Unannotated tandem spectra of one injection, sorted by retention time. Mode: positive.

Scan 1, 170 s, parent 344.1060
<pre>
176.0666 (I=100.00)
224.0109 (I=91.66)
130.0661 (I=68.76)
220.9634 (I=66.69)
235.0877 (I=66.69)
157.1201 (I=62.48)
222.0633 (I=60.41)
306.9964 (I=58.31)
116.0698 (I=56.24)
324.9683 (I=54.17)
184.1698 (I=52.07)
285.1173 (I=52.07)
302.0247 (I=52.07)
312.0742 (I=52.07)
315.0933 (I=37.48)
296.0970 (I=33.34)
</pre>

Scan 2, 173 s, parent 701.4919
<pre>
701.4904 (I=100.00)
644.0068 (I=39.06)
311.2257 (I=4.58)
197.1183 (I=3.89)
524.8610 (I=3.28)
570.5223 (I=3.13)
596.2927 (I=3.05)
300.1468 (I=2.75)
528.0535 (I=2.67)
670.2452 (I=2.67)
525.1262 (I=2.59)
187.9229 (I=2.52)
600.2316 (I=2.52)
657.3519 (I=2.52)
540.0536 (I=2.44)
359.9676 (I=2.37)
488.7813 (I=2.37)
501.0333 (I=2.21)
</pre>

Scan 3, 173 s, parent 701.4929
<pre>
701.4900 (I=100.00)
644.0139 (I=69.38)
315.9734 (I=5.02)
274.9821 (I=4.53)
518.9960 (I=4.53)
302.0606 (I=4.29)
620.5172 (I=4.04)
454.8804 (I=3.92)
559.1264 (I=3.92)
507.0346 (I=3.80)
631.1104 (I=3.80)
648.6141 (I=3.68)
456.2435 (I=3.56)
130.1064 (I=3.43)
305.0661 (I=3.43)
328.1194 (I=3.43)
532.0948 (I=3.43)
371.1190 (I=3.19)
</pre>

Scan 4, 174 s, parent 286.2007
<pre>
286.2035 (I=100.00)
85.0271 (I=34.40)
227.1277 (I=25.85)
97.0966 (I=10.93)
144.1063 (I=9.06)
228.1287 (I=6.40)
225.8402 (I=6.27)
121.0146 (I=5.47)
125.0954 (I=5.07)
156.1204 (I=5.07)
84.8658 (I=4.53)
209.9424 (I=4.53)
252.2292 (I=4.27)
204.0573 (I=4.00)
227.0379 (I=3.73)
126.0978 (I=3.60)
213.8869 (I=3.60)
151.0095 (I=3.47)
</pre>

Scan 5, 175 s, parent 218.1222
<pre>
218.1211 (I=100.00)
201.0961 (I=35.47)
175.9971 (I=10.54)
190.0859 (I=8.62)
</pre>

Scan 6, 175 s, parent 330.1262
<pre>
150.0909 (I=100.00)
328.1075 (I=77.56)
182.0651 (I=75.51)
311.1964 (I=54.09)
241.0487 (I=40.82)
210.9653 (I=39.80)
148.0787 (I=37.76)
83.0189 (I=36.73)
282.1249 (I=33.69)
328.1467 (I=32.67)
201.9666 (I=31.65)
149.0704 (I=30.62)
150.0704 (I=30.62)
174.0910 (I=29.60)
302.9431 (I=28.58)
136.0813 (I=27.56)
232.1219 (I=26.53)
275.0907 (I=26.53)
</pre>

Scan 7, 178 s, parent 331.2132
<pre>
331.2100 (I=100.00)
329.1923 (I=19.68)
255.1192 (I=11.90)
308.9327 (I=10.30)
284.1092 (I=9.84)
291.1102 (I=9.84)
301.1316 (I=9.38)
141.0515 (I=6.87)
251.0108 (I=6.87)
263.0588 (I=6.87)
283.1049 (I=6.87)
213.0986 (I=6.63)
295.1640 (I=6.63)
209.0008 (I=6.18)
255.2513 (I=6.18)
329.0924 (I=6.18)
271.1205 (I=5.49)
329.1151 (I=5.04)
</pre>

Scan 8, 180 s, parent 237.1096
<pre>
237.1098 (I=100.00)
123.0424 (I=12.04)
210.9804 (I=9.52)
145.0833 (I=8.69)
</pre>

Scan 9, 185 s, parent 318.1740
<pre>
318.1702 (I=100.00)
272.1729 (I=27.39)
300.1569 (I=21.28)
237.1304 (I=18.82)
301.1760 (I=12.96)
275.0518 (I=12.23)
254.1572 (I=11.74)
196.1720 (I=10.76)
214.1832 (I=10.76)
282.1598 (I=10.27)
256.9897 (I=9.53)
229.2155 (I=7.82)
253.1827 (I=7.58)
199.1122 (I=7.34)
153.9324 (I=7.09)
232.1264 (I=7.09)
227.1412 (I=6.36)
227.1171 (I=5.87)
</pre>

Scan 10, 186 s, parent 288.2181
<pre>
288.2186 (I=100.00)
85.0270 (I=23.46)
229.1463 (I=12.74)
244.0916 (I=5.10)
154.9243 (I=4.83)
246.0553 (I=4.04)
231.0898 (I=3.96)
271.2023 (I=3.96)
137.0076 (I=3.08)
253.1979 (I=3.08)
243.0949 (I=2.90)
158.1062 (I=2.81)
144.1000 (I=2.72)
239.1169 (I=2.55)
283.0977 (I=2.37)
260.1121 (I=2.11)
265.0833 (I=2.02)
247.0638 (I=1.84)
</pre>

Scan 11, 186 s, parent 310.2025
<pre>
310.2047 (I=100.00)
85.0259 (I=19.08)
251.1304 (I=17.14)
243.0854 (I=10.60)
121.0938 (I=9.89)
135.0222 (I=8.48)
291.1591 (I=8.13)
91.0511 (I=6.36)
261.0974 (I=6.18)
149.0935 (I=6.01)
158.1079 (I=6.01)
283.0350 (I=5.83)
144.1013 (I=5.48)
225.0773 (I=5.48)
139.1151 (I=5.30)
308.1827 (I=5.30)
128.9830 (I=4.95)
167.1088 (I=4.95)
</pre>

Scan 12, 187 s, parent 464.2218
<pre>
464.2198 (I=100.00)
297.1219 (I=36.40)
253.1970 (I=22.99)
288.1586 (I=14.28)
289.1642 (I=8.82)
298.1315 (I=7.33)
412.2708 (I=5.96)
448.2447 (I=5.84)
430.3001 (I=5.71)
447.2404 (I=5.71)
184.0943 (I=5.59)
269.1299 (I=4.97)
82.9078 (I=4.60)
257.1048 (I=4.47)
287.0429 (I=4.47)
160.0765 (I=4.35)
449.2061 (I=4.35)
202.9483 (I=4.10)
</pre>

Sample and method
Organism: Homo sapiens
Mass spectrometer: maXis
Preparation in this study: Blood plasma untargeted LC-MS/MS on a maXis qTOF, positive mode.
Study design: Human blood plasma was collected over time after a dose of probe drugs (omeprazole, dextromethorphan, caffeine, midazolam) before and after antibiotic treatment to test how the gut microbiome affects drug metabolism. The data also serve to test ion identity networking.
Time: 360 min after dosing
Method: LC-MS/MS positive mode maXis
Material: blood plasma
Clinical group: after antibiotics
Treatment: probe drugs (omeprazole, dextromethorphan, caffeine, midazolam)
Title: INN - Drug Metabolism Blood
MassIVE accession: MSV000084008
